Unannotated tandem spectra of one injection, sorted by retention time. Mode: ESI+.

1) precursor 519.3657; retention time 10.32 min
```
519.3637 [100%]
407.2370 [30%]
408.2409 [22%]
295.1111 [13%]
80.9592 [12%]
158.9737 [11%]
179.1385 [11%]
510.3042 [10%]
517.5734 [10%]
90.9800 [10%]
```

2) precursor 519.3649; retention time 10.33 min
```
519.3639 [100%]
407.2377 [27%]
408.2416 [12%]
295.1146 [5%]
409.2520 [5%]
137.1017 [4%]
311.0746 [4%]
138.1184 [3%]
123.1183 [3%]
446.4802 [3%]
```

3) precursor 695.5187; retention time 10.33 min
```
320.1484 [100%]
321.1529 [15%]
292.1530 [14%]
246.1465 [13%]
274.1430 [12%]
302.1382 [12%]
256.1316 [10%]
376.2122 [9%]
394.2225 [7%]
303.1347 [7%]
```

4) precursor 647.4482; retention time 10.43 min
```
647.4474 [100%]
423.1992 [17%]
535.3182 [16%]
232.9042 [12%]
181.0499 [12%]
406.3610 [10%]
99.0825 [10%]
337.1051 [9%]
536.3255 [9%]
644.5364 [9%]
```

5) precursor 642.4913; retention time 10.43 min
```
253.0707 [100%]
181.0467 [35%]
163.0759 [28%]
181.0829 [26%]
207.0651 [23%]
209.0847 [22%]
235.0584 [20%]
251.0896 [15%]
95.8658 [11%]
212.1650 [11%]
```

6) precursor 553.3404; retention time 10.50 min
```
497.2773 [100%]
498.2758 [48%]
550.6257 [34%]
551.6246 [26%]
421.2373 [18%]
282.2812 [14%]
176.0644 [14%]
419.4888 [13%]
500.2857 [13%]
172.0084 [12%]
```

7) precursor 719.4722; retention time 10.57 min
```
719.4672 [100%]
184.0735 [72%]
658.4584 [41%]
267.0836 [24%]
265.0672 [23%]
607.3423 [20%]
716.5132 [20%]
285.1005 [19%]
661.4595 [18%]
241.1967 [18%]
```

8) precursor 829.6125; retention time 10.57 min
```
829.6149 [100%]
184.0718 [45%]
768.5568 [17%]
667.5079 [15%]
796.6313 [14%]
485.1547 [14%]
531.3676 [14%]
359.1599 [13%]
480.2456 [13%]
595.8404 [13%]
```

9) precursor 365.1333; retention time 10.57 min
```
67.9916 [100%]
90.9765 [91%]
209.0892 [91%]
119.0476 [90%]
323.1631 [81%]
145.0724 [79%]
179.0904 [73%]
197.0900 [73%]
189.0470 [72%]
219.0709 [72%]
```

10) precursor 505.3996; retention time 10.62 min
```
143.0856 [100%]
147.0116 [41%]
301.2170 [35%]
152.9810 [28%]
189.0888 [27%]
502.3922 [27%]
268.1212 [26%]
262.7707 [26%]
445.4488 [26%]
157.0275 [25%]
```

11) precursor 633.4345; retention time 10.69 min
```
633.4364 [100%]
521.3139 [36%]
631.5655 [16%]
224.0603 [15%]
451.2868 [15%]
66.9662 [15%]
106.1027 [15%]
161.1318 [15%]
147.0139 [14%]
536.5775 [14%]
```

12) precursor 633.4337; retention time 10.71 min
```
633.4326 [100%]
521.3016 [31%]
409.1816 [26%]
241.0720 [22%]
195.0610 [18%]
523.3205 [18%]
193.0452 [17%]
223.0656 [16%]
573.4244 [16%]
283.2598 [15%]
```

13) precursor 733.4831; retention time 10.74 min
```
733.4831 [100%]
184.0717 [36%]
279.1360 [19%]
235.0991 [15%]
303.1597 [11%]
351.1469 [10%]
623.4040 [10%]
213.9232 [10%]
304.1539 [10%]
674.4562 [10%]
```

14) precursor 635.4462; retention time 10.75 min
```
635.4443 [100%]
633.4318 [53%]
523.3168 [28%]
521.3071 [15%]
469.3627 [12%]
223.0579 [11%]
241.0700 [10%]
522.3008 [9%]
226.9567 [7%]
577.3569 [7%]
```

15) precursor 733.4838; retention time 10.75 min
```
733.4843 [100%]
279.0843 [17%]
184.0732 [12%]
673.4676 [11%]
280.0890 [10%]
298.1063 [9%]
730.5178 [9%]
731.5213 [9%]
561.3450 [8%]
298.1441 [7%]
```

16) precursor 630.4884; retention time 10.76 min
```
241.0694 [100%]
239.0532 [62%]
223.0595 [32%]
221.0447 [27%]
521.3074 [27%]
151.0752 [25%]
197.0796 [24%]
297.1318 [18%]
134.0278 [14%]
195.0657 [14%]
```

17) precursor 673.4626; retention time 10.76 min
```
673.4606 [100%]
563.3486 [18%]
121.1038 [15%]
449.2176 [14%]
208.0354 [13%]
561.3424 [12%]
268.8204 [12%]
285.9655 [11%]
107.9657 [11%]
148.0154 [11%]
```

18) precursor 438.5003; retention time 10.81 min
```
438.4987 [100%]
147.0109 [23%]
89.9908 [16%]
242.2874 [15%]
367.1603 [14%]
149.0231 [13%]
201.0980 [13%]
371.1554 [12%]
387.0550 [12%]
105.0035 [11%]
```

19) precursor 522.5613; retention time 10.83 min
```
522.5642 [100%]
270.2758 [21%]
381.3217 [12%]
258.2876 [11%]
520.5895 [11%]
97.0998 [10%]
115.0795 [10%]
254.2778 [10%]
51.0425 [10%]
308.0353 [10%]
```

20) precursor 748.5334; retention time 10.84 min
```
748.5298 [100%]
689.5115 [46%]
184.0712 [44%]
688.5129 [38%]
666.5322 [20%]
387.2853 [20%]
218.9226 [17%]
264.8527 [17%]
364.2618 [16%]
182.0181 [16%]
```

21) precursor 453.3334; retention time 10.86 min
```
187.0364 [100%]
254.2813 [28%]
187.0818 [17%]
295.2720 [14%]
227.2255 [13%]
243.1369 [13%]
216.9141 [13%]
226.2219 [13%]
132.9877 [13%]
227.1925 [13%]
```

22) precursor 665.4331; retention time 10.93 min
```
167.0427 [100%]
662.4963 [79%]
663.4973 [75%]
522.3823 [66%]
521.3784 [46%]
168.0392 [29%]
420.3069 [28%]
377.2658 [25%]
261.9298 [22%]
133.0678 [21%]
```

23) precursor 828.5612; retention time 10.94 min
```
828.5562 [100%]
334.1646 [53%]
184.0751 [28%]
352.1735 [27%]
335.1659 [21%]
826.6030 [19%]
355.1421 [18%]
825.5966 [17%]
295.1145 [17%]
393.1768 [15%]
```

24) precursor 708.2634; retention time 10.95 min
```
667.2366 [100%]
669.2335 [54%]
668.2407 [30%]
686.2551 [16%]
670.2374 [15%]
708.2565 [13%]
685.2394 [13%]
687.2424 [10%]
671.2254 [9%]
278.1860 [8%]
```

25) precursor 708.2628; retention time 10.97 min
```
667.2380 [100%]
669.2336 [71%]
668.2424 [42%]
184.0712 [24%]
653.2098 [17%]
551.3237 [15%]
647.4446 [14%]
186.0795 [12%]
687.2456 [12%]
216.9180 [12%]
```

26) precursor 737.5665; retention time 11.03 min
```
308.1471 [100%]
251.0911 [41%]
269.1010 [39%]
306.1323 [33%]
184.0761 [25%]
258.1522 [22%]
181.0499 [19%]
302.1370 [17%]
405.2152 [15%]
184.0953 [15%]
```

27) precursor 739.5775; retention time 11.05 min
```
251.0911 [100%]
269.1013 [93%]
308.1516 [37%]
381.2229 [36%]
233.0808 [23%]
205.0821 [23%]
630.4069 [16%]
304.1635 [16%]
223.0971 [15%]
302.1403 [15%]
```

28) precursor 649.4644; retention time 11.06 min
```
647.4474 [100%]
649.4622 [74%]
213.0744 [30%]
535.3240 [24%]
536.3262 [12%]
423.2006 [11%]
590.4429 [11%]
537.3429 [8%]
477.3138 [8%]
589.4447 [8%]
```

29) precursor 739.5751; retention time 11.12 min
```
269.1006 [100%]
308.1477 [41%]
251.0912 [34%]
309.1532 [17%]
233.0796 [14%]
326.1595 [10%]
252.0947 [9%]
262.1404 [8%]
205.0829 [8%]
269.1451 [7%]
```

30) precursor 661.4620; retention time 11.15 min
```
661.4617 [100%]
225.0753 [31%]
601.4657 [25%]
549.3380 [23%]
658.4970 [20%]
550.3307 [14%]
243.0933 [12%]
235.0254 [12%]
164.9237 [11%]
203.0343 [11%]
```

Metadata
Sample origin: Homo sapiens
Mass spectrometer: maXis
Material: sputum
Method: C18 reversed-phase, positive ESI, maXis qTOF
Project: Cross Sectional CF Sputum Samples
